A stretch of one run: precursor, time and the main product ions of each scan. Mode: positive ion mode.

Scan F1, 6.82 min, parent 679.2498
strong (>30%): 337.1058 365.1357
medium (5-30%): 338.1043 366.0753 366.1324
weak (<5%): 163.0786 248.8630 337.9989 340.1192 365.0170 367.1435 491.1503 597.9283

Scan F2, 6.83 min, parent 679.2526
strong (>30%): 337.1043 365.1332
medium (5-30%): 338.1039 366.1420
weak (<5%): 339.1073 341.1949 365.0478 365.2726 366.0655 514.9763 597.9531 640.0051 657.9821 677.3493

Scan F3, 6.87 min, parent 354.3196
strong (>30%): 97.1038 118.0286 147.0875 163.0317 183.1220 211.1042 233.0614 245.9626 287.0272 310.2943 313.2859 329.8062 331.2054 331.3053 332.2231 332.2899 352.1565 354.3162
medium (5-30%): 273.3357 285.0735 331.0677 333.2914

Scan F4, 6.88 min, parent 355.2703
strong (>30%): 331.3087
medium (5-30%): 85.0851 99.0645 105.0298 117.0578 131.0662 193.1319 205.0235 220.0844 227.0078 268.9647 285.0082 296.1826 313.2552 313.2938 314.2406 314.3100 330.7336 331.2351 332.1919 332.3159 333.9782

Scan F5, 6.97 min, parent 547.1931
strong (>30%): 337.1045 375.1745
medium (5-30%): 90.0444 233.0842 262.9978 263.0384 266.0619 269.9262 335.8627 337.0286 338.0584 338.1108 375.1331 376.1762 431.2508 431.9465 442.9109 487.1147 487.2961 489.3145 505.3076 509.2924

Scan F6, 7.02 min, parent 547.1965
strong (>30%): 337.1078
medium (5-30%): 231.0968 233.0467 233.0794 248.0113 266.9813 306.8592 337.0207 338.1059 339.0917 339.2342 434.0706 470.9872 475.0285 487.2964 488.2887 530.9892
weak (<5%): 509.2657

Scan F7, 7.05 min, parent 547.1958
strong (>30%): 337.1093
medium (5-30%): 220.0723 229.9214 233.0559 233.0830 257.0880 267.0369 337.0151 337.0444 338.0406 338.0927 339.2258 353.0451 375.1637 406.9443 487.2774 488.2699 509.2852

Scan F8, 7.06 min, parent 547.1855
strong (>30%): 337.1016 338.1051
medium (5-30%): 166.9353 205.0378 233.0752 247.0159 264.0504 302.1703 316.1856 321.9246 326.9483 337.0089 337.0506 346.2369 375.1460 486.0052 486.0750 487.2741 499.0045 544.2219
weak (<5%): 339.1088 339.3906

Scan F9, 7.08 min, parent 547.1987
strong (>30%): 337.1017
medium (5-30%): 233.0699 329.0251 337.0483 338.0128 338.0667 338.1136 339.1246 355.1628 380.7240 397.0056 446.8560 486.0860
weak (<5%): 233.0318 332.3071 337.2527 503.2807 527.0007

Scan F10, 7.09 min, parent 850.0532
strong (>30%): 808.0012 850.0439
medium (5-30%): 256.9708 267.9742 320.8994 328.9742 337.1115 362.9169 391.9567 430.9610 451.9178 481.0004 543.8292 543.9131 584.0081 675.9347 675.9886 789.9185 807.8167 808.7837 809.0238 809.9099

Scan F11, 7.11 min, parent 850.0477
strong (>30%): 808.0035 850.0357
medium (5-30%): 229.9149 242.0739 248.9129 319.9362 346.2188 350.9352 370.9851 393.2882 451.9861 563.9117 563.9647 576.0004 628.0223 675.9714 807.8371 808.7858 808.9540 809.0000 811.3228 829.1824

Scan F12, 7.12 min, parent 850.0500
strong (>30%): 563.9767 807.8786 807.9633 808.0096 850.0443
medium (5-30%): 175.9756 227.9090 258.9644 265.0204 273.0275 359.9508 366.1451 372.9815 431.9379 496.9503 609.0321 635.9811 637.4422 655.9603 675.9763 808.7932 809.0107

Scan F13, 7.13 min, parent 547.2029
strong (>30%): 337.1047 338.1130
medium (5-30%): 172.0376 233.0478 233.0667 293.1558 336.9901 340.2325 346.8392 407.0559 498.0837

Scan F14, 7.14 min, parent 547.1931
strong (>30%): 337.0947
medium (5-30%): 197.0119 233.0492 233.0697 270.9640 304.1006 337.0208 338.0843 338.1147 339.0714 339.1058 437.0530 453.2895 461.3395 479.9664 513.0692
weak (<5%): 343.9857

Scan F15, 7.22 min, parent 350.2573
strong (>30%): 105.0379 177.1627 240.2416 295.1946 313.2757 313.3829 314.2174 331.2709 333.2855 348.1926 350.2614
medium (5-30%): 305.1209 314.2957 325.8239

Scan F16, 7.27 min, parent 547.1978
strong (>30%): 337.1081
medium (5-30%): 233.0584 234.0787 293.9183 337.0505 338.1042 339.0881 339.1211 352.9003 365.2191 384.2132 411.9037 526.3035
weak (<5%): 293.1323 407.0526 415.1253

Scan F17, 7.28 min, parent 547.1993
strong (>30%): 337.0970
medium (5-30%): 217.0796 233.0800 234.0238 247.1669 323.9807 338.0912 338.1148 339.1089 365.1382 375.1467 389.0337 485.2858 489.3295 509.3424 545.0961
weak (<5%): 500.2023

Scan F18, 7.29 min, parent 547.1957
strong (>30%): 337.1033
medium (5-30%): 177.0143 229.9258 233.0774 236.9561 258.0637 295.0864 338.0698 338.1162 353.0471 444.3222 487.7161

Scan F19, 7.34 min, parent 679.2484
strong (>30%): 337.0979 365.1342 366.1368
medium (5-30%): 338.0972
weak (<5%): 149.0574 310.6980 337.0246 339.1174 365.0290 366.0591 441.0841

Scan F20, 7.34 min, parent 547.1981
strong (>30%): 337.0516 337.1089
medium (5-30%): 233.0167 233.0756 283.0158 338.1159 339.0582 340.0723 365.1424 396.2463 523.0359
weak (<5%): 531.4316

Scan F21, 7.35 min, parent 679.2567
strong (>30%): 337.1046 365.1347 366.1397
medium (5-30%): 338.1031 367.1587
weak (<5%): 158.8116 183.2339 241.8875 339.1087 365.0399 367.1160 473.0119

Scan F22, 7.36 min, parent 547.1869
strong (>30%): 337.1038
medium (5-30%): 177.0536 182.9948 259.2091 337.0218 338.0104 338.1162 339.1129 349.2127 371.1756 429.1492 433.1449 478.1936 509.2304 527.8317

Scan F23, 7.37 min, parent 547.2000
strong (>30%): 337.1002
medium (5-30%): 80.9487 191.1499 233.0783 233.0932 234.0682 300.9304 337.8593 338.0862 338.1185 375.1385
weak (<5%): 337.1543 337.8951 338.2666 407.2481

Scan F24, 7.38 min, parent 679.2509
strong (>30%): 337.1006 365.1367
medium (5-30%): 338.1038 366.1397
weak (<5%): 339.1072 367.0861

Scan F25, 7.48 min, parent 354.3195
strong (>30%): 331.3030 352.2211
medium (5-30%): 95.0195 99.0605 111.0483 117.0773 121.0656 131.0829 149.1043 159.1014 163.0750 261.2126 313.2767 313.2980 314.2299 314.3017 332.1564 332.3003

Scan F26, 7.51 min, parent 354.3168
strong (>30%): 313.2933 331.3053 354.3218
medium (5-30%): 95.0075 99.0646 105.0229 113.0271 131.0869 222.1791 285.0174 331.2090 332.2704 332.3093 333.3012 349.3118 349.3330 350.3138

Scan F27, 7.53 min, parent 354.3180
strong (>30%): 331.3029 354.3177
medium (5-30%): 95.0185 146.1028 201.9789 203.1264 216.9206 250.1282 267.2484 296.2817 313.2033 313.3024 316.0160 332.2473 332.2886 332.3190 335.2900 349.2021 349.2472 349.2923
weak (<5%): 289.2287 352.2141

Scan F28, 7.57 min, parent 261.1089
strong (>30%): 261.1098
medium (5-30%): 260.2560 261.3316

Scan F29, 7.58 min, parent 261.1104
strong (>30%): 261.1034
medium (5-30%): 260.1452

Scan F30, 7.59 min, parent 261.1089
strong (>30%): 261.1116
medium (5-30%): 153.0935

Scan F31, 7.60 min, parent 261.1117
strong (>30%): 261.1090
medium (5-30%): 94.3965

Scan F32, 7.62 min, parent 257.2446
strong (>30%): 257.2410
medium (5-30%): 81.0683 103.0712 117.0932 149.1252 163.0676 163.1386

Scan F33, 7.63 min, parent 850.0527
strong (>30%): 808.0049 850.0486
medium (5-30%): 229.9707 234.9685 248.9063 295.1611 318.9234 331.2090 337.0946 338.1262 339.9326 350.9693 411.3415 429.9386 469.9716 501.0042 551.4383 807.8948 808.9943 809.0483 809.9820 810.0185

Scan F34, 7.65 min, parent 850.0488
strong (>30%): 807.9861 850.0580
medium (5-30%): 161.0342 173.9921 232.9315 299.9157 304.9251 347.9851 411.9390 431.9440 441.9919 456.9700 550.6350 637.9219 675.9382 675.9781 747.9990 805.7014 808.9346 809.0054 809.0385 809.9104

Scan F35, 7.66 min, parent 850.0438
strong (>30%): 807.9927 850.0447
medium (5-30%): 216.9534 233.0578 247.9314 258.9207 293.0546 298.9060 299.9133 337.1151 338.0968 411.9340 431.9368 509.1447 544.1861 675.8538 676.0103 695.9650 733.4012 807.8424 809.0117 809.9905

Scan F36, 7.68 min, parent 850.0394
strong (>30%): 807.9981 850.0494
medium (5-30%): 175.9839 221.9522 247.9599 258.9533 268.9312 279.2298 317.9044 337.1039 359.9178 365.0934 453.1944 474.9286 543.7079 543.9874 563.9526 583.9725 657.0007 695.9745 807.8517 808.9957

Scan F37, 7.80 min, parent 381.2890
strong (>30%): 381.2946
medium (5-30%): 105.0354 210.0232 264.0569 361.0508 379.1505
weak (<5%): 318.0977 320.7458 325.1639 338.1683 363.1963

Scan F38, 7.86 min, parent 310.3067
strong (>30%): 162.9104 191.1825 195.1785 226.2075 265.9822 268.2991 275.0396 275.2289 293.1979 293.2746 294.2687

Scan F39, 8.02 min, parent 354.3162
strong (>30%): 313.2810 331.2786 331.3066
medium (5-30%): 95.0139 97.1001 117.0734 121.0449 131.0844 179.1082 184.8891 216.9188 225.1601 265.2220 293.2467 314.2906 331.1885 332.3089 333.2435 333.3047 349.3075 350.3206 352.2308

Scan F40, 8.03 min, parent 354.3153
strong (>30%): 331.3029 354.3127
medium (5-30%): 93.0429 95.0244 100.0656 111.1212 117.0746 132.0898 147.0820 149.0993 159.1400 234.0917 252.2859 269.2215 285.1899 286.9330 313.2896 314.2746 321.0942 329.2834 332.3077 333.3102

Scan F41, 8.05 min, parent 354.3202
strong (>30%): 99.0670 107.0472 285.0202 313.2984 314.3005 331.2657 331.2933 331.3241 332.2971 333.2883 354.3204
medium (5-30%): 117.0681 153.1546 284.8013 339.8209

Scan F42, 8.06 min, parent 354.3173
strong (>30%): 117.0706 331.2891 332.3105 354.3187
medium (5-30%): 143.0805 180.8608 207.1848 211.0975 273.0722 295.2268 308.8770 310.9236 313.2736 314.3016 317.2673 328.8383 334.3070 349.2884 349.3172 350.3353 351.3611 352.1915

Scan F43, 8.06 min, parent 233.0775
strong (>30%): 233.0777
medium (5-30%): 232.9879

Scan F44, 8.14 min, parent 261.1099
strong (>30%): 138.1486 196.0752 252.8966

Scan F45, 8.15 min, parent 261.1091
strong (>30%): 261.1075
medium (5-30%): 149.1288
weak (<5%): 227.7813

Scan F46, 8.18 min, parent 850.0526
strong (>30%): 808.0029
medium (5-30%): 154.9946 228.9094 252.1188 337.0812 338.1089 338.9149 366.1563 390.0062 535.3991 536.3033 543.9760 563.9555 625.4097 693.9294 807.8357 807.8870 809.0106 816.4361 850.0464
weak (<5%): 267.0969 675.9089

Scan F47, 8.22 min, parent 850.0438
strong (>30%): 807.9889 850.0435
medium (5-30%): 236.1468 236.9659 245.9384 247.9350 248.9113 299.9201 326.1212 337.1037 338.3401 365.1405 431.9284 453.9373 462.9650 647.5170 675.9794 677.9611 751.5854 804.8535 807.9306 808.9791

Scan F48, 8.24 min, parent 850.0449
strong (>30%): 807.9658 808.0089 809.0131 850.0424
medium (5-30%): 216.9202 227.9200 236.9645 258.8727 284.8053 297.9344 310.7840 367.2948 449.9089 451.9233 451.9566 536.4330 583.9530 640.6981 655.9775 675.9191 675.9850 807.9144

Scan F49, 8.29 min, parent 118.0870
strong (>30%): 118.0881

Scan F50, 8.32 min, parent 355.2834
strong (>30%): 331.3007 355.2816
medium (5-30%): 131.0898 147.0808 227.0172 245.2376 249.0643 295.2858 310.3096 311.2834 313.2884 330.3239 331.2625 331.8642 332.3007 333.3113 338.3367
weak (<5%): 332.9388

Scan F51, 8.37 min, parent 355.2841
strong (>30%): 355.2805
medium (5-30%): 222.0314 260.8585 308.9096 312.3213 332.8751 353.2312
weak (<5%): 312.0833 313.0495

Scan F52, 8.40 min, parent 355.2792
strong (>30%): 355.2784
medium (5-30%): 145.0969 201.1681 309.8705 310.8288 312.0375 312.8043 314.2842 332.9176 353.2813
weak (<5%): 95.0799 333.2768

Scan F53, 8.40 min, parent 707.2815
strong (>30%): 365.1361
medium (5-30%): 337.1024 338.1148 365.0228 365.0851 366.1316 393.2429 619.4178
weak (<5%): 117.0965 237.2164 243.0567 270.1941 312.2683 326.9817 364.9947 366.0463 367.1581 367.2891 538.2559 538.4100 579.9888 705.6303

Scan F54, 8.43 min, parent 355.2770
strong (>30%): 177.0785 184.8949 222.0445 282.1713 353.1224
medium (5-30%): 229.0761 332.0528

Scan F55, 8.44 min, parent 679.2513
strong (>30%): 337.1021 365.1373
medium (5-30%): 338.1042 366.1450
weak (<5%): 163.0788 238.2370 243.1044 266.2252 339.1161 365.2149 367.1369 381.1595 597.8726 640.0170

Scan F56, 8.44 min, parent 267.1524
strong (>30%): 191.0924 214.2176

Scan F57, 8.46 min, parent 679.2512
strong (>30%): 337.1049 365.1342
medium (5-30%): 338.1104 365.0655 366.1377
weak (<5%): 337.0278 338.0368 365.0115 367.1520

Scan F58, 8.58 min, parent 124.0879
strong (>30%): 124.0871
medium (5-30%): 123.9683 124.0576

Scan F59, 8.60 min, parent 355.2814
strong (>30%): 355.2861
medium (5-30%): 284.8209 353.3710

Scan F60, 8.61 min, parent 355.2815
strong (>30%): 355.2824
medium (5-30%): 232.9727 267.0919 284.0814 293.1345 353.1851
weak (<5%): 353.2395

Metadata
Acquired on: maXis
Sample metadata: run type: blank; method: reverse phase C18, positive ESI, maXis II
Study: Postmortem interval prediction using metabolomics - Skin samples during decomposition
